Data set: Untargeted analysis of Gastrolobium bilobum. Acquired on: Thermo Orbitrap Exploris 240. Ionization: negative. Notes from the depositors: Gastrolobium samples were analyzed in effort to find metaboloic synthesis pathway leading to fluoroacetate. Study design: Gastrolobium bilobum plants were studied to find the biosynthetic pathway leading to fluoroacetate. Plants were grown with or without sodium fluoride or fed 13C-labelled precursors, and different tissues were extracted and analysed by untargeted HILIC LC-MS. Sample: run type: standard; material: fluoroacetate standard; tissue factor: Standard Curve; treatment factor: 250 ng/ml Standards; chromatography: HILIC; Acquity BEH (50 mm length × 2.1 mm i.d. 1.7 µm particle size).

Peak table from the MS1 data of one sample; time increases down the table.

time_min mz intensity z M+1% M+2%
0.17 425.3057 6.1e4 - - -
0.17 118.9268 6.0e4 - - -
0.17 187.0611 5.5e4 - - -
0.17 237.0768 5.3e4 - - -
0.17 702.4308 5.2e4 - - -
0.17 281.1394 2.8e5 - - -
0.17 534.9892 2.7e5 - - -
0.17 445.3289 1.7e5 - - -
0.17 146.9275 1.5e5 - - -
0.17 63.9926 1.4e5 - - -
0.17 223.9086 1.3e5 - - -
0.17 461.3236 1.2e5 - - -
0.17 169.0506 1.1e5 - - -
0.17 269.1311 1.1e5 - - -
0.17 419.2029 1.1e5 - - -
0.17 341.1794 1.0e5 - - -
0.17 371.2018 9.0e4 - - -
0.17 225.1132 8.6e4 - - -
0.17 199.0069 5.4e4 - - -
0.17 333.2074 5.2e4 - - -
0.17 184.9843 4.8e4 - - -
0.17 251.0950 4.7e4 - - -
0.17 129.0194 4.5e4 - - -
0.17 327.1636 1.6e5 - - -
0.17 396.3120 1.5e5 - - -
0.17 457.2641 1.5e5 - - -
0.17 364.2860 1.5e5 - - -
0.17 337.2145 1.5e5 - - -
0.17 446.2218 1.5e5 - - -
0.17 165.0193 1.2e5 - - -
0.17 539.3091 1.2e5 - - -
0.17 400.2625 1.2e5 - - -
0.17 227.0559 1.2e5 - - -
0.17 434.3044 9.9e4 - - -
0.17 102.9378 9.7e4 - - -
0.17 606.3400 9.3e4 - - -
0.17 62.9854 9.0e4 - - -
0.17 513.0956 8.9e4 - - -
0.17 593.3871 7.7e4 - - -
0.17 228.1605 7.0e4 - - -
0.17 88.9881 4.7e4 - - -
0.18 362.9698 2.7e5 - - -
0.18 132.8679 2.6e5 - - -
0.18 299.2592 2.4e5 1 29 -
0.18 171.0663 1.9e5 - - -
0.18 134.8652 1.9e5 - - -
0.18 213.8800 1.7e5 - - -
0.18 441.2977 1.6e5 - - -
0.18 158.9755 1.5e5 - - -
0.18 562.0078 1.5e5 1 27 -
0.18 211.0977 1.4e5 - - -
0.18 355.1761 1.3e5 - - -
0.18 366.3013 1.2e5 - - -
0.18 136.8629 9.5e4 - - -
0.18 458.3486 8.9e4 - - -
0.18 444.3333 8.6e4 - - -
0.18 465.2929 8.3e4 - - -
0.18 382.2963 7.6e4 - - -
0.18 344.9791 7.5e4 - - -
0.18 456.3336 6.9e4 - - -
0.18 267.1238 6.3e4 - - -
0.18 451.2743 5.8e4 - - -
0.18 186.9341 5.5e4 - - -
0.18 213.0153 4.8e4 - - -
0.18 474.3435 4.6e4 - - -
0.18 313.1653 4.5e4 - - -
0.18 113.9263 3.6e4 - - -
0.18 119.9245 3.3e4 - - -
0.18 432.2717 1.9e5 - - -
0.18 458.2874 1.7e5 - - -
0.18 415.2817 1.4e5 - - -
0.18 353.1610 1.2e5 - - -
0.18 457.2923 1.2e5 - - -
0.18 249.1499 1.2e5 - - -
0.18 152.0354 9.2e4 - - -
0.18 128.9596 7.8e4 - - -
0.18 258.1712 6.9e4 - - -
0.18 160.9355 6.5e4 - - -
0.18 295.1558 6.4e4 - - -
0.18 275.1653 6.0e4 - - -
0.18 466.3651 6.0e4 - - -
0.18 135.0121 5.6e4 - - -
0.18 283.1915 5.6e4 - - -
0.18 189.0769 4.3e4 - - -
0.18 118.9242 2.8e5 - - -
0.18 403.2814 2.7e5 - - -
0.18 229.9372 2.5e5 - - -
0.18 385.2345 2.4e5 1 20 -
0.18 474.2838 1.8e5 - - -
0.18 444.2968 1.7e5 - - -
0.18 404.2403 1.5e5 - - -
0.18 426.2860 1.1e5 - - -
0.18 387.2509 1.0e5 - - -
0.18 411.2867 8.2e4 - - -
0.18 197.0204 7.9e4 - - -
0.18 271.2280 6.8e4 - - -
0.18 434.2677 6.4e4 - - -
0.18 161.0456 5.1e4 - - -
0.18 239.0562 2.2e5 - - -
0.18 455.2633 1.5e5 - - -
0.18 195.0663 1.5e5 - - -
0.18 233.9298 1.5e5 - - -
0.18 380.2808 1.4e5 - - -
0.18 220.0979 1.3e5 - - -
0.18 464.3233 1.3e5 - - -
0.18 135.9710 8.2e4 - - -
0.18 255.1286 7.5e4 - - -
0.18 126.9050 6.2e4 - - -
0.18 271.1551 5.0e4 - - -
0.18 387.2859 4.0e4 - - -
0.19 377.2297 2.2e5 - - -
0.19 421.1409 2.2e5 - - -
0.19 400.2708 2.1e5 - - -
0.19 321.1391 1.9e5 - - -
0.19 518.2596 1.9e5 1 27 -
0.19 417.2609 1.8e5 - - -
0.19 268.0684 1.6e5 - - -
0.19 305.1759 1.4e5 - - -
0.19 481.3128 1.2e5 - - -
0.19 442.2814 1.2e5 - - -
0.19 475.3030 8.8e4 - - -
0.19 405.2050 7.6e4 - - -
0.19 210.0772 6.9e4 - - -
0.19 313.0751 5.8e4 - - -
0.19 437.2873 5.6e4 - - -
0.19 285.1710 4.1e4 - - -
0.19 401.2296 2.0e5 - - -
0.19 449.2791 1.9e5 - - -
0.19 423.1534 1.6e5 - - -
0.19 434.2147 1.5e5 1 30 -
0.19 241.1445 1.3e5 - - -
0.19 255.1603 1.1e5 - - -
0.19 199.0612 1.1e5 - - -
0.19 384.2754 1.1e5 - - -
0.19 212.9792 1.1e5 - - -
0.19 605.3563 1.0e5 - - -
0.19 253.1446 9.6e4 - - -
0.19 487.2484 8.5e4 - - -
0.19 424.2530 8.5e4 - - -
0.19 361.1652 8.0e4 - - -
0.19 391.2009 7.8e4 - - -
0.19 285.1168 7.8e4 - - -
0.19 417.2248 7.4e4 - - -
0.19 313.2387 7.2e4 - - -
0.19 401.2663 7.0e4 - - -
0.19 144.9161 5.2e4 - - -
0.19 299.1499 5.0e4 - - -
0.19 236.9528 3.6e4 - - -
0.19 422.3047 1.7e5 - - -
0.19 492.2928 1.5e5 - - -
0.19 499.1715 1.3e5 - - -
0.19 413.3023 1.1e5 - - -
0.19 310.1542 1.1e5 - - -
0.19 406.3092 9.4e4 - - -
0.19 155.0714 7.9e4 - - -
0.19 243.1240 7.6e4 - - -
0.19 121.0295 5.8e4 - - -
0.19 257.1393 4.4e4 - - -
0.19 299.2231 3.0e4 - - -
0.19 395.2469 2.8e5 - - -
0.19 436.2837 2.3e5 - - -
0.19 316.1878 1.7e5 - - -
0.19 157.9010 1.6e5 - - -
0.19 155.8742 1.1e5 - - -
0.19 447.1661 9.8e4 - - -
0.19 333.1356 8.4e4 - - -
0.19 438.2807 8.1e4 - - -
0.19 422.2863 7.4e4 - - -
0.19 641.5111 7.0e4 1 50 -
0.19 188.9420 6.8e4 - - -
0.19 183.0664 4.9e4 - - -
0.19 245.0667 3.7e4 - - -
0.20 381.2317 2.7e5 - - -
0.20 407.2528 2.4e5 1 26 -
0.20 299.1976 2.3e5 - - -
0.20 532.3602 1.4e5 - - -
0.20 57.9757 1.4e5 - - -
0.20 272.1867 1.0e5 - - -
0.20 203.1038 8.3e4 - - -
0.20 251.1313 7.3e4 - - -
0.20 311.2957 7.3e4 - - -
0.20 168.9894 7.0e4 - - -
0.20 233.9360 6.5e4 - - -
0.20 211.0612 2.7e5 - - -
0.20 453.2584 1.5e5 - - -
0.20 515.3700 1.3e5 - - -
0.20 421.2922 9.8e4 - - -
0.20 479.2974 9.6e4 - - -
0.20 325.1293 9.4e4 - - -
0.20 415.3260 7.6e4 - - -
0.20 227.0540 7.6e4 - - -
0.20 424.2435 7.5e4 - - -
0.20 658.5010 6.6e4 - - -
0.20 240.1606 6.0e4 - - -
0.20 119.9470 5.6e4 - - -
0.20 262.9760 5.4e4 - - -
0.20 229.1810 4.9e4 - - -
0.20 163.9858 3.9e4 - - -
0.20 301.1295 2.8e4 - - -
0.20 227.1289 2.8e5 1 15 -
0.20 353.2004 2.5e5 - - -
0.20 302.1973 1.6e5 - - -
0.20 477.2818 9.5e4 - - -
0.20 318.9799 9.5e4 - - -
0.20 327.0541 8.3e4 - - -
0.20 439.1531 8.1e4 - - -
0.20 261.1497 6.4e4 - - -
0.20 254.1763 6.0e4 - - -
0.20 297.0979 4.3e4 - - -
0.20 502.0903 2.5e5 1 28 -
0.20 500.0924 1.9e5 1 30 -
0.20 475.0713 1.7e5 - - -
0.20 303.1563 1.5e5 - - -
0.20 473.0736 1.1e5 - - -
0.20 439.2728 9.9e4 - - -
0.20 333.1670 7.6e4 - - -
0.20 53.9004 4.6e4 - - -
0.20 188.9498 4.3e4 - - -
0.20 411.2424 4.3e4 - - -
0.20 185.9474 4.2e4 - - -
0.20 217.1195 3.8e4 - - -
0.20 450.2627 3.6e4 - - -
0.21 279.0946 1.9e5 - - -
0.21 435.2712 1.0e5 - - -
0.21 425.2581 1.0e5 - - -
0.21 98.0246 5.8e4 - - -
0.21 182.0094 5.5e4 - - -
0.21 319.1874 4.5e4 - - -
0.21 330.0918 4.1e4 - - -
0.21 313.0384 3.6e4 - - -
0.21 495.2568 2.6e5 1 38 28
0.21 51.0315 2.5e5 - - -
0.21 527.2672 2.0e5 1 29 -
0.21 420.2356 1.3e5 - - -
0.21 393.1969 9.8e4 - - -
0.21 207.0775 9.0e4 - - -
0.21 243.0873 8.0e4 - - -
0.21 201.1497 6.6e4 - - -
0.21 51.1430 5.7e4 - - -
0.21 462.2795 5.5e4 - - -
0.21 270.0733 4.9e4 - - -
0.21 87.0199 3.9e4 - - -
0.21 58.0311 3.7e4 - - -
0.21 319.1516 3.6e4 - - -
0.21 98.9391 2.8e5 - - -
0.21 621.3464 1.1e5 1 42 -
0.21 213.1132 9.9e4 - - -
0.21 215.1653 8.9e4 - - -
0.21 187.1340 8.6e4 - - -
0.21 544.2575 5.9e4 - - -
0.21 288.1819 5.3e4 - - -
0.21 573.2724 4.8e4 - - -
0.21 300.1817 3.9e4 - - -
0.21 162.9780 2.6e4 - - -
0.21 332.0220 8.4e4 - - -
0.21 397.2259 7.2e4 - - -
0.21 271.2278 5.0e4 - - -
0.21 145.0619 4.7e4 - - -
0.21 512.1119 4.2e4 - - -
0.21 436.2301 4.2e4 - - -
0.21 287.1500 4.2e4 - - -
0.21 419.2225 3.9e4 - - -
0.21 527.1038 3.6e4 - - -
0.22 465.3183 1.1e5 - - -
0.22 481.3135 6.2e4 - - -
0.22 469.2833 5.8e4 - - -
0.22 242.9966 4.9e4 - - -
0.22 151.0400 3.7e4 - - -
0.22 223.0975 3.5e4 - - -
0.22 253.1445 2.4e5 - - -
0.22 409.2530 1.8e5 1 29 -
0.22 199.0976 1.2e5 - - -
0.22 209.1547 7.6e4 - - -
0.22 201.9061 5.7e4 - - -
0.22 445.2296 5.4e4 - - -
0.22 448.3285 5.4e4 - - -
0.22 154.0146 4.5e4 - - -
0.22 403.2456 4.3e4 - - -
0.22 183.0371 3.1e4 - - -
0.22 404.1570 3.0e4 - - -
0.22 391.2002 2.7e4 - - -
0.22 455.2581 1.5e5 - - -
0.22 229.9011 1.1e5 - - -
0.22 241.1082 9.8e4 - - -
0.22 185.0819 8.8e4 - - -
0.22 228.9811 8.6e4 - - -
0.22 308.1212 8.3e4 - - -
0.22 270.2073 7.6e4 - - -
0.22 252.0736 7.2e4 - - -
0.22 249.1167 7.1e4 - - -
0.22 159.1027 6.3e4 - - -
0.22 197.0819 6.2e4 - - -
0.22 257.1759 5.7e4 - - -
0.22 212.9108 5.5e4 - - -
0.22 185.9111 4.3e4 - - -
0.22 417.2607 4.0e4 - - -
0.22 245.1257 3.4e4 - - -
0.22 115.0149 1.6e5 - - -
0.22 173.1183 8.1e4 - - -
0.22 241.1444 7.6e4 - - -
0.22 346.1983 5.9e4 - - -
0.22 216.8538 5.4e4 - - -
0.22 353.2158 4.4e4 - - -
0.22 350.2148 3.0e4 - - -
0.23 243.1602 1.1e5 - - -
0.23 282.1711 9.0e4 - - -
0.23 407.1876 8.5e4 - - -
0.23 132.9002 8.3e4 - - -
0.23 279.1600 7.5e4 - - -
0.23 424.1779 7.3e4 - - -
0.23 198.0885 6.3e4 - - -
0.23 327.1449 4.1e4 - - -
0.23 177.9031 3.9e4 - - -
0.23 270.9918 3.9e4 - - -
0.23 285.0074 3.8e4 - - -
0.23 162.9862 2.4e4 - - -
0.23 255.1236 1.5e5 - - -
0.23 256.1919 1.4e5 - - -
0.23 200.9497 1.2e5 - - -
0.23 137.8918 6.4e4 - - -
0.23 312.8363 6.0e4 - - -
0.23 474.2348 3.9e4 - - -
0.23 565.2835 3.8e4 - - -
0.23 223.9001 3.8e4 - - -
0.23 61.9892 2.7e4 - - -
0.23 229.1445 2.6e5 1 12 -
0.23 349.2093 2.4e5 - - -
0.23 155.8657 2.2e5 - - -
0.23 393.1719 1.6e5 - - -
0.23 410.1622 1.0e5 - - -
0.23 213.8797 8.6e4 - - -
0.23 200.8588 7.6e4 - - -
0.23 315.1816 7.5e4 - - -
0.23 366.1995 6.0e4 - - -
0.23 425.1094 4.2e4 - - -
0.23 303.2035 3.9e4 - - -
0.23 154.8688 3.8e4 - - -
0.23 221.8746 3.6e4 - - -
0.23 171.1027 3.6e4 - - -
0.23 156.8657 3.3e4 - - -
0.23 244.8487 3.2e4 - - -
0.23 163.8973 3.2e4 - - -
0.23 226.8304 2.9e4 - - -
0.23 175.9419 2.6e4 - - -
0.23 195.8109 2.6e5 - - -
0.23 169.8340 1.9e5 - - -
0.23 199.8050 1.8e5 - - -
0.23 257.8191 1.6e5 - - -
0.23 255.8221 1.6e5 - - -
0.23 271.0008 1.3e5 - - -
0.23 272.9988 1.3e5 - - -
0.23 171.8315 1.2e5 - - -
0.23 379.1561 1.1e5 1 29 -
0.23 171.0663 9.4e4 - - -
0.23 417.2108 9.3e4 - - -
0.23 68.9958 8.5e4 - - -
0.23 213.9639 7.7e4 - - -
0.23 238.0720 6.7e4 - - -
0.23 196.8532 6.5e4 - - -
0.23 259.8161 6.3e4 - - -
0.23 145.0870 5.8e4 - - -
0.23 234.8199 5.4e4 - - -
0.23 203.9368 4.3e4 - - -
0.23 446.2332 3.7e4 - - -
0.23 201.8023 3.6e4 - - -
0.23 398.2910 3.5e4 - - -
0.23 144.9314 3.2e4 - - -
0.24 339.1784 2.7e5 - - -
0.24 322.1873 2.2e5 - - -
0.24 305.1719 1.8e5 - - -
0.24 214.9653 1.4e5 - - -
0.24 276.1816 1.3e5 - - -
0.24 221.9029 1.1e5 - - -
0.24 278.1528 9.4e4 - - -
0.24 312.1586 8.9e4 - - -
0.24 310.1637 8.3e4 - - -
0.24 285.1345 7.8e4 - - -
0.24 397.1498 6.3e4 - - -
0.24 411.0937 4.4e4 - - -
0.24 157.8627 4.0e4 - - -
0.24 144.9918 3.7e4 - - -
0.24 432.2171 3.5e4 - - -
0.24 173.8289 3.0e4 - - -
0.24 195.0660 2.6e4 - - -
0.24 215.1288 1.9e5 - - -
0.24 135.8948 1.8e5 - - -
0.24 396.1462 9.6e4 - - -
0.24 613.3064 9.4e4 1 33 -
0.24 395.2043 9.0e4 - - -
0.24 342.1015 8.4e4 - - -
0.24 213.0768 7.0e4 - - -
0.24 341.2022 6.6e4 - - -
0.24 409.2235 6.5e4 - - -
0.24 495.2925 5.1e4 - - -
0.24 290.0880 4.2e4 - - -
0.24 390.1744 4.2e4 - - -
0.24 365.1403 4.0e4 - - -
0.24 102.9568 3.5e4 - - -
0.24 296.1635 2.6e5 1 13 -
0.24 341.2699 1.2e5 - - -
